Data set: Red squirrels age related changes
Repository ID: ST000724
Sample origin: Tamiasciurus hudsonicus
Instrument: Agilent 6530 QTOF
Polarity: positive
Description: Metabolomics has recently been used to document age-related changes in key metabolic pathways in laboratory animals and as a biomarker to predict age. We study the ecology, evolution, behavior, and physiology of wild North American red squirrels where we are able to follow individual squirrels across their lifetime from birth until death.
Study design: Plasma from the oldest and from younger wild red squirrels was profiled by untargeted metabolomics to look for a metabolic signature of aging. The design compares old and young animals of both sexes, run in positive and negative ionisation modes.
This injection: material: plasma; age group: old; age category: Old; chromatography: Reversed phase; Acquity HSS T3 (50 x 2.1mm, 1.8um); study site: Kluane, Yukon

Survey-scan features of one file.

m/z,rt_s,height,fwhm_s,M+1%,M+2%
223.167,1031,9.3e3,5,-,-
201.184,1031,5.5e3,5,20,-
274.275,1032,9.9e3,5,21,-
271.153,1032,5.8e3,4,-,-
345.171,1032,5.3e3,5,-,-
348.274,1032,3.6e3,10,-,-
369.208,1032,3.3e3,6,32,-
312.207,1033,5.3e3,6,-,-
354.235,1033,4.8e3,8,-,-
584.355,1034,4.0e3,5,31,-
479.264,1034,3.6e3,36,40,-
185.103,1034,3.4e3,9,26,-
361.190,1034,4.0e3,8,-,-
195.138,1034,3.3e3,12,-,-
426.247,1035,6.1e3,7,34,-
239.162,1035,3.9e3,6,-,-
357.138,1035,3.8e3,5,-,-
341.167,1035,9.5e3,5,19,-
303.217,1036,9.8e3,4,18,-
276.200,1036,6.6e3,6,-,-
443.234,1037,9.1e3,5,34,-
343.179,1037,3.5e3,5,-,-
508.270,1038,4.7e3,6,32,9
207.137,1038,3.9e3,6,25,-
185.153,1038,3.3e3,6,-,-
508.267,1039,4.3e3,6,35,-
193.123,1039,3.2e3,6,-,-
311.219,1040,3.3e3,6,-,-
351.216,1041,5.0e3,36,-,-
349.201,1041,4.8e3,12,31,-
371.186,1042,3.5e3,6,-,-
237.148,1042,5.9e3,6,16,-
227.163,1044,3.3e3,9,-,-
345.169,1045,1.7e4,4,22,-
343.178,1046,8.1e3,9,29,-
383.170,1047,9.0e3,11,-,-
359.220,1047,1.7e4,6,23,-
319.226,1047,5.2e3,7,26,-
301.211,1048,1.5e4,7,-,-
302.210,1048,4.1e3,6,-,-
550.315,1049,1.4e4,9,29,-
201.185,1049,5.3e3,6,21,-
311.188,1049,2.0e4,4,17,-
223.167,1049,1.2e4,5,17,-
230.248,1049,7.9e3,5,19,-
183.174,1049,4.8e3,5,20,-
273.103,1050,7.5e3,5,-,-
134.565,1050,5.1e3,5,-,-
524.316,1051,6.6e3,5,31,-
158.055,1052,1.2e4,6,30,-
149.060,1053,1.0e4,6,14,-
234.590,1053,5.0e3,4,-,-
279.056,1053,5.6e3,6,-,-
217.085,1053,5.3e3,5,-,-
143.961,1054,7.9e3,39,-,-
357.206,1054,4.1e3,12,31,-
249.151,1056,4.8e3,5,-,-
277.178,1056,3.8e3,4,27,-
290.269,1057,1.3e4,4,23,-
274.276,1057,3.7e3,3,23,-
289.238,1059,1.8e4,5,-,-
327.187,1059,1.2e4,5,22,-
343.162,1059,6.5e3,4,21,-
342.152,1059,4.3e3,5,-,-
333.202,1059,5.1e3,5,-,-
217.194,1059,3.8e3,5,-,-
334.295,1060,4.0e3,5,-,-
508.269,1061,3.7e3,5,23,-
251.163,1063,8.3e3,8,19,-
550.314,1063,1.0e4,6,33,-
347.185,1063,8.0e3,6,19,-
172.170,1064,1.3e4,4,14,-
307.189,1064,4.9e3,6,-,-
526.331,1064,4.3e3,8,-,-
249.183,1065,5.2e3,5,20,-
541.228,1065,5.0e3,4,27,-
524.316,1065,3.9e3,6,34,-
461.254,1065,9.1e3,5,30,-
519.258,1065,6.5e3,5,31,13
143.963,1066,7.2e3,12,-,-
552.330,1067,5.3e3,7,-,-
143.959,1070,7.0e3,6,-,-
315.196,1070,3.8e3,7,-,-
344.280,1070,7.7e3,5,-,-
295.648,1070,7.2e3,5,-,-
279.101,1070,5.8e3,5,20,-
295.158,1071,1.6e4,5,-,-
279.105,1071,5.3e3,5,-,-
335.221,1071,4.5e3,16,-,-
590.306,1071,4.2e3,6,36,15
375.215,1071,3.7e3,8,30,-
317.205,1071,8.0e3,5,21,-
430.317,1072,5.4e3,5,30,-
357.204,1072,7.4e3,9,-,-
143.961,1073,7.7e3,22,-,-
230.248,1073,9.2e3,6,17,-
97.970,1073,6.1e3,440,-,-
524.315,1075,4.3e3,6,33,-
223.134,1076,4.2e3,5,-,-
295.148,1076,5.0e3,4,-,-
275.164,1076,3.7e3,7,-,-
572.297,1077,9.2e3,5,30,-
302.621,1077,3.6e3,5,-,-
294.636,1078,1.2e4,5,-,-
233.154,1078,3.7e3,6,-,-
271.132,1078,7.6e3,5,17,-
249.152,1078,6.8e3,4,17,-
273.148,1078,3.9e3,5,-,-
291.159,1079,6.7e3,6,16,-
344.227,1079,4.8e3,5,-,-
269.176,1079,3.5e3,7,-,-
221.152,1080,4.0e3,5,-,-
529.315,1082,9.9e3,5,31,9
824.823,1082,4.3e3,5,55,-
508.268,1082,4.0e3,5,35,-
530.313,1082,3.5e3,4,26,-
814.838,1083,1.6e4,5,82,8
519.332,1083,8.4e3,5,30,9
409.259,1083,6.4e3,5,32,-
820.582,1083,5.1e3,6,83,-
479.337,1083,4.8e3,5,38,-
820.830,1083,5.4e3,7,59,-
824.572,1083,4.2e3,5,83,-
368.280,1084,1.1e4,5,28,-
356.280,1084,6.0e3,5,30,-
568.326,1084,5.8e3,5,31,13
333.204,1084,3.3e3,9,-,-
297.171,1085,3.5e3,5,26,-
294.635,1086,1.2e4,5,-,-
572.298,1086,1.1e4,5,30,-
295.163,1086,4.8e3,4,-,-
280.189,1087,3.3e3,5,-,-
231.136,1087,5.7e3,7,-,-
344.279,1088,3.9e3,5,29,-
283.189,1088,4.3e3,6,23,-
96.962,1089,3.6e3,445,-,-
267.160,1089,4.6e3,4,19,-
281.175,1090,5.7e3,5,17,-
618.385,1090,3.9e3,5,36,-
333.205,1090,3.9e3,13,20,-
241.178,1090,3.5e3,7,-,-
129.127,1090,3.4e3,5,-,-
295.643,1090,5.2e3,7,-,-
574.313,1090,3.6e3,12,38,19
357.205,1091,1.3e4,6,28,-
309.204,1091,1.0e4,6,20,-
524.316,1091,6.0e3,11,34,-
317.211,1092,6.2e3,7,24,-
143.995,1092,3.3e3,3,-,-
555.302,1095,4.1e3,6,-,-
278.155,1096,1.7e4,5,39,-
297.187,1096,6.8e3,5,27,-
355.190,1096,5.3e3,4,20,-
225.147,1096,7.4e3,4,16,-
343.225,1097,3.5e3,5,-,-
158.998,1098,1.3e4,444,-,-
259.135,1098,3.4e3,6,-,-
110.009,1099,4.7e3,485,-,-
155.142,1099,4.3e3,5,-,-
237.149,1099,7.1e3,4,-,-
149.060,1100,8.3e3,5,16,-
111.117,1100,5.5e3,5,10,-
289.143,1100,4.4e3,5,-,-
199.169,1101,5.7e3,5,18,-
301.217,1102,1.8e4,5,-,-
333.241,1102,1.2e4,5,25,-
319.227,1102,5.9e3,6,25,-
418.263,1102,3.5e3,5,-,-
497.348,1103,3.8e3,5,-,-
207.136,1103,3.7e3,6,-,-
519.329,1103,3.9e3,6,32,-
382.290,1104,3.3e3,6,-,-
381.226,1105,6.2e3,10,-,-
183.138,1106,5.6e3,5,13,-
215.144,1107,3.4e3,6,-,-
309.205,1108,7.6e3,8,17,-
333.206,1110,4.4e3,8,-,-
550.314,1111,1.8e4,5,29,10
461.255,1111,7.6e3,6,-,-
263.163,1111,5.8e3,12,-,-
501.256,1111,5.6e3,3,-,-
572.275,1111,4.7e3,3,37,-
285.221,1111,4.5e3,4,28,-
337.232,1111,4.4e3,4,24,-
351.216,1111,1.0e4,7,-,-
273.114,1111,4.2e3,4,22,-
554.248,1112,2.3e4,9,32,13
462.268,1112,1.8e4,9,32,12
516.300,1112,1.1e4,8,39,13
533.326,1112,1.1e4,8,36,-
560.264,1112,9.6e3,9,31,-
570.219,1112,9.2e3,9,36,-
237.151,1112,1.0e4,4,-,-
569.213,1112,6.5e3,9,-,-
251.165,1112,4.8e3,12,-,-
339.220,1112,3.5e3,5,-,-
277.146,1113,1.1e4,2,18,15
361.202,1113,1.0e4,5,-,-
469.187,1113,4.6e3,4,-,-
352.242,1113,3.5e3,6,-,-
